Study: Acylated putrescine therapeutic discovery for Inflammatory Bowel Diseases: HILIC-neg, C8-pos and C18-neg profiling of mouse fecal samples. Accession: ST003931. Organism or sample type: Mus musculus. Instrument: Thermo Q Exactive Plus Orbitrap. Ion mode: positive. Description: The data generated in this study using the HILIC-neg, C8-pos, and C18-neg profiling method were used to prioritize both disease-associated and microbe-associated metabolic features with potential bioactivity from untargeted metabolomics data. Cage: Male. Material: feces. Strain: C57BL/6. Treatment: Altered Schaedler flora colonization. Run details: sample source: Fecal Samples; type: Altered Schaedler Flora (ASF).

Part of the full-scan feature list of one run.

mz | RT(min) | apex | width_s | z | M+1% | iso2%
471.345 | 5.16 | 2.7e6 | 3 | - | - | -
566.349 | 5.16 | 3.8e6 | 4 | 1 | 35 | -
480.345 | 5.18 | 5.2e6 | 3 | 1 | 25 | -
482.361 | 5.19 | 1.8e6 | 4 | - | - | -
375.311 | 5.19 | 1.9e6 | 3 | - | - | -
362.326 | 5.20 | 8.0e6 | 5 | 1 | 24 | -
388.323 | 5.20 | 3.8e6 | 3 | 1 | 19 | -
438.298 | 5.20 | 5.5e6 | 4 | - | - | -
688.579 | 5.20 | 4.3e6 | 7 | - | - | -
357.280 | 5.20 | 1.5e6 | 3 | - | - | -
685.577 | 5.22 | 9.8e6 | 8 | - | - | -
439.301 | 5.22 | 1.5e6 | 5 | - | - | -
353.266 | 5.22 | 3.5e8 | 7 | - | - | -
686.574 | 5.22 | 4.0e7 | 8 | 1 | 39 | -
691.529 | 5.22 | 3.0e7 | 6 | 1 | 44 | 11
690.532 | 5.22 | 8.0e6 | 5 | - | - | -
713.510 | 5.22 | 6.5e6 | 6 | - | - | -
326.306 | 5.22 | 5.2e6 | 3 | - | - | -
683.543 | 5.23 | 1.3e8 | 7 | 1 | 43 | 11
745.513 | 5.23 | 5.3e6 | 6 | 1 | 40 | -
369.240 | 5.23 | 6.7e6 | 9 | - | - | -
680.535 | 5.24 | 5.5e6 | 3 | 2 | 105 | -
515.898 | 5.24 | 7.1e6 | 3 | 2 | 38 | -
332.266 | 5.24 | 3.2e6 | 5 | - | - | -
331.284 | 5.25 | 2.3e9 | 5 | 1 | 21 | 2
313.273 | 5.25 | 1.3e9 | 5 | 1 | 21 | 2
348.311 | 5.25 | 5.7e8 | 5 | 1 | 21 | 3
239.237 | 5.25 | 8.5e7 | 5 | 1 | 18 | 2
354.269 | 5.25 | 7.3e7 | 7 | 1 | 14 | -
257.247 | 5.25 | 3.6e7 | 5 | 1 | 18 | 2
271.263 | 5.25 | 1.2e7 | 4 | 1 | 16 | -
221.226 | 5.25 | 1.1e7 | 5 | 1 | 16 | -
526.314 | 5.25 | 5.3e6 | 4 | 1 | 28 | -
654.332 | 5.25 | 2.9e6 | 4 | 1 | 37 | -
762.504 | 5.25 | 1.4e6 | 3 | - | - | -
370.244 | 5.25 | 1.4e6 | 8 | - | - | -
637.305 | 5.25 | 1.9e6 | 2 | - | - | -
1037.772 | 5.25 | 1.8e6 | 2 | - | - | -
759.529 | 5.25 | 1.6e6 | 6 | - | - | -
515.396 | 5.25 | 1.1e7 | 3 | - | - | -
651.536 | 5.25 | 1.7e6 | 3 | 1 | 55 | -
334.292 | 5.26 | 6.6e6 | 5 | - | - | -
714.514 | 5.27 | 2.6e6 | 6 | - | - | -
353.243 | 5.27 | 2.2e6 | 8 | - | - | -
429.252 | 5.28 | 1.6e6 | 9 | - | - | -
415.237 | 5.29 | 2.9e6 | 10 | - | - | -
373.311 | 5.29 | 2.2e6 | 6 | - | - | -
727.600 | 5.30 | 1.8e6 | 9 | - | - | -
282.279 | 5.30 | 1.5e6 | 6 | - | - | -
374.307 | 5.31 | 8.8e6 | 7 | - | - | -
388.323 | 5.32 | 4.0e6 | 6 | 1 | 24 | -
709.560 | 5.33 | 6.4e6 | 3 | 1 | 44 | 11
712.590 | 5.33 | 4.1e6 | 3 | 1 | 49 | 14
566.348 | 5.33 | 1.6e6 | 5 | 1 | 39 | -
357.300 | 5.33 | 4.5e7 | 5 | 1 | 24 | 3
265.252 | 5.33 | 7.2e6 | 5 | 1 | 20 | -
374.326 | 5.33 | 6.4e6 | 5 | 1 | 22 | -
339.289 | 5.34 | 1.7e7 | 5 | 1 | 23 | 3
379.282 | 5.34 | 2.0e7 | 7 | 1 | 24 | 3
346.274 | 5.35 | 3.6e6 | 5 | 1 | 25 | -
314.305 | 5.37 | 5.3e6 | 4 | 1 | 20 | -
717.545 | 5.37 | 4.1e6 | 5 | 1 | 44 | 12
464.313 | 5.37 | 2.1e6 | 4 | 1 | 25 | -
379.263 | 5.38 | 3.6e6 | 4 | 1 | 22 | -
599.435 | 5.39 | 5.2e6 | 4 | 1 | 43 | 8
322.274 | 5.39 | 4.9e6 | 3 | 1 | 24 | 3
319.194 | 5.39 | 3.0e6 | 6 | 1 | 21 | -
327.229 | 5.39 | 2.2e6 | 3 | 1 | 22 | -
298.274 | 5.40 | 1.0e7 | 4 | 1 | 20 | 2
325.211 | 5.40 | 7.0e6 | 5 | 1 | 19 | 2
303.229 | 5.40 | 5.0e6 | 3 | 1 | 17 | -
621.416 | 5.40 | 3.1e6 | 4 | 1 | 38 | 10
605.452 | 5.40 | 2.2e6 | 4 | 1 | 43 | -
445.367 | 5.40 | 1.8e6 | 5 | 1 | 37 | 4
485.360 | 5.40 | 1.8e6 | 4 | - | - | -
428.316 | 5.41 | 2.9e6 | 3 | 1 | 28 | -
363.253 | 5.42 | 9.3e6 | 6 | 1 | 26 | 3
524.371 | 5.44 | 6.4e7 | 4 | 1 | 29 | 5
546.353 | 5.44 | 8.9e6 | 5 | 1 | 30 | -
482.324 | 5.45 | 1.0e7 | 4 | 1 | 26 | 4
417.369 | 5.51 | 5.9e6 | 5 | 1 | 27 | 4
228.196 | 5.52 | 2.2e7 | 5 | 1 | 14 | -
408.308 | 5.52 | 2.1e7 | 5 | 1 | 23 | 3
242.211 | 5.52 | 6.9e6 | 5 | 1 | 14 | 1
444.380 | 5.52 | 3.8e6 | 5 | 1 | 24 | -
424.282 | 5.52 | 2.5e6 | 4 | 1 | 25 | 7
793.628 | 5.52 | 1.8e6 | 3 | 1 | 48 | 13
250.178 | 5.52 | 1.5e6 | 5 | - | - | -
345.300 | 5.54 | 9.9e6 | 5 | 1 | 21 | -
367.282 | 5.55 | 1.8e7 | 5 | 1 | 22 | 3
327.289 | 5.55 | 4.2e6 | 5 | 1 | 23 | 2
362.326 | 5.55 | 4.1e6 | 5 | 1 | 22 | -
485.360 | 5.55 | 2.9e6 | 3 | 1 | 30 | 5
427.357 | 5.57 | 2.8e6 | 4 | 1 | 34 | 5
236.071 | 5.58 | 8.2e6 | 23 | 1 | 10 | 5
550.387 | 5.59 | 2.3e6 | 4 | 1 | 31 | -
445.368 | 5.59 | 2.2e6 | 6 | - | - | -
256.263 | 5.61 | 2.9e6 | 33 | - | - | -
301.211 | 5.61 | 2.1e6 | 3 | 1 | 18 | -
551.435 | 5.62 | 2.4e6 | 3 | 1 | 36 | 7
363.182 | 5.62 | 1.6e6 | 5 | 1 | 22 | -
491.292 | 5.63 | 1.6e6 | 3 | 1 | 32 | 6
226.180 | 5.65 | 3.3e6 | 14 | - | - | -
401.342 | 5.65 | 1.9e6 | 5 | 1 | 29 | 5
441.334 | 5.65 | 1.7e6 | 5 | 1 | 37 | 5
228.196 | 5.66 | 2.3e7 | 5 | 1 | 14 | 1
244.191 | 5.66 | 7.2e6 | 4 | 1 | 14 | 1
266.173 | 5.66 | 1.5e6 | 8 | 1 | 14 | -
771.646 | 5.66 | 1.5e6 | 3 | 1 | 50 | 16
242.211 | 5.66 | 5.7e6 | 5 | 1 | 15 | -
408.309 | 5.67 | 1.3e7 | 5 | 1 | 23 | 3
417.369 | 5.67 | 5.9e6 | 3 | 1 | 24 | 4
337.271 | 5.67 | 3.0e6 | 4 | 1 | 19 | -
317.305 | 5.67 | 2.6e6 | 4 | 1 | 20 | -
250.178 | 5.67 | 1.7e6 | 5 | 1 | 15 | -
339.287 | 5.67 | 5.7e6 | 4 | 1 | 22 | 3
284.295 | 5.70 | 5.9e7 | 5 | 1 | 20 | 2
338.342 | 5.70 | 1.9e6 | 13 | 1 | 22 | -
497.377 | 5.70 | 1.7e6 | 6 | 1 | 30 | -
315.337 | 5.70 | 1.6e6 | 5 | 1 | 20 | -
306.277 | 5.70 | 7.2e6 | 6 | 1 | 21 | 2
567.582 | 5.70 | 1.6e6 | 3 | 1 | 43 | 10
519.359 | 5.70 | 1.7e6 | 4 | 1 | 28 | 5
348.290 | 5.71 | 1.8e6 | 6 | 1 | 25 | 3
594.380 | 5.74 | 2.2e6 | 3 | 1 | 35 | 6
327.227 | 5.78 | 3.8e6 | 2 | 1 | 21 | 2
321.210 | 5.78 | 1.8e6 | 4 | 1 | 19 | -
625.448 | 5.79 | 1.8e6 | 3 | 1 | 38 | -
603.466 | 5.79 | 2.2e6 | 3 | 1 | 39 | 8
407.293 | 5.80 | 2.8e6 | 3 | 1 | 24 | -
783.662 | 5.81 | 2.2e6 | 3 | 1 | 46 | -
403.342 | 5.81 | 2.2e6 | 10 | 1 | 15 | -
467.333 | 5.81 | 2.1e6 | 4 | - | - | -
401.342 | 5.82 | 2.6e6 | 3 | - | - | -
402.338 | 5.82 | 9.2e6 | 10 | - | - | -
466.329 | 5.82 | 8.6e6 | 4 | - | - | -
310.310 | 5.84 | 9.0e6 | 6 | 1 | 23 | -
769.574 | 5.84 | 4.3e6 | 6 | - | - | -
468.345 | 5.84 | 2.1e6 | 4 | - | - | -
747.592 | 5.86 | 1.7e7 | 6 | 1 | 47 | 11
741.641 | 5.86 | 7.6e6 | 7 | - | - | -
379.351 | 5.86 | 2.5e6 | 5 | - | - | -
360.319 | 5.86 | 3.2e8 | 5 | 1 | 13 | 1
377.345 | 5.86 | 1.5e8 | 5 | - | - | -
285.279 | 5.86 | 1.6e7 | 6 | - | - | -
268.271 | 5.86 | 9.1e6 | 5 | 1 | 11 | -
342.308 | 5.87 | 1.3e8 | 5 | 1 | 12 | -
249.258 | 5.87 | 8.4e6 | 6 | 1 | 19 | -
557.443 | 5.87 | 5.4e6 | 2 | 2 | 65 | -
736.597 | 5.87 | 5.0e6 | 2 | 2 | 87 | -
299.294 | 5.87 | 5.0e6 | 5 | 1 | 24 | -
359.316 | 5.88 | 1.4e9 | 5 | - | - | -
739.606 | 5.88 | 1.2e8 | 6 | 1 | 50 | 12
742.637 | 5.88 | 3.5e7 | 7 | - | - | -
744.643 | 5.88 | 4.6e6 | 7 | - | - | -
376.342 | 5.88 | 6.4e8 | 5 | - | - | -
341.305 | 5.88 | 5.6e8 | 5 | - | - | -
381.297 | 5.88 | 2.9e8 | 8 | 1 | 23 | 3
267.268 | 5.88 | 5.0e7 | 5 | - | - | -
378.348 | 5.88 | 1.9e7 | 5 | - | - | -
737.600 | 5.88 | 2.7e6 | 2 | - | - | -
707.597 | 5.88 | 1.8e6 | 2 | - | - | -
397.271 | 5.89 | 6.3e6 | 9 | - | - | -
746.595 | 5.89 | 3.9e6 | 7 | - | - | -
801.576 | 5.89 | 3.8e6 | 5 | 1 | 55 | 20
286.282 | 5.89 | 3.4e6 | 5 | - | - | -
770.576 | 5.89 | 2.0e6 | 6 | - | - | -
743.640 | 5.90 | 1.7e7 | 7 | - | - | -
443.268 | 5.91 | 2.5e6 | 10 | 1 | 28 | -
390.358 | 5.92 | 1.2e7 | 10 | 1 | 24 | -
416.353 | 5.94 | 4.0e6 | 11 | 1 | 30 | 6
415.357 | 5.96 | 2.5e6 | 6 | - | - | -
460.415 | 5.97 | 5.2e6 | 4 | 1 | 33 | 7
594.380 | 5.98 | 2.7e6 | 7 | - | - | -
391.284 | 6.04 | 1.6e7 | 4 | 1 | 26 | 4
422.327 | 6.04 | 1.5e6 | 4 | 1 | 30 | 5
413.266 | 6.05 | 5.3e6 | 4 | 1 | 24 | 4
336.326 | 6.06 | 6.7e6 | 4 | 1 | 23 | -
358.308 | 6.07 | 2.7e6 | 4 | - | - | -
552.403 | 6.08 | 1.4e6 | 5 | 1 | 29 | 7
369.352 | 6.12 | 6.8e6 | 5 | 1 | 30 | 4
371.316 | 6.15 | 2.5e6 | 5 | 1 | 24 | 3
429.373 | 6.16 | 6.2e6 | 5 | 1 | 32 | 5
478.426 | 6.16 | 2.0e6 | 5 | 1 | 36 | 6
468.358 | 6.16 | 1.5e6 | 5 | - | - | -
469.366 | 6.17 | 6.9e6 | 5 | 1 | 31 | 5
463.319 | 6.20 | 2.6e6 | 4 | 1 | 30 | 5
423.326 | 6.20 | 1.8e6 | 4 | 1 | 31 | 4
236.072 | 6.27 | 9.5e6 | 28 | 1 | 10 | 1
353.266 | 6.29 | 4.7e6 | 28 | 1 | 22 | 3
309.279 | 6.29 | 1.5e6 | 3 | 1 | 21 | -
427.357 | 6.31 | 2.8e6 | 4 | 1 | 30 | -
449.339 | 6.31 | 1.6e6 | 3 | 1 | 30 | -
365.303 | 6.33 | 2.9e6 | 4 | 1 | 23 | -
345.337 | 6.35 | 6.4e6 | 4 | 1 | 23 | 3
367.319 | 6.36 | 1.7e7 | 4 | 1 | 24 | 3
362.363 | 6.36 | 3.1e6 | 4 | 1 | 23 | 4
312.326 | 6.37 | 4.7e6 | 4 | 1 | 21 | -
597.413 | 6.44 | 6.9e6 | 4 | 1 | 38 | -
395.368 | 6.44 | 1.7e6 | 5 | 1 | 34 | -
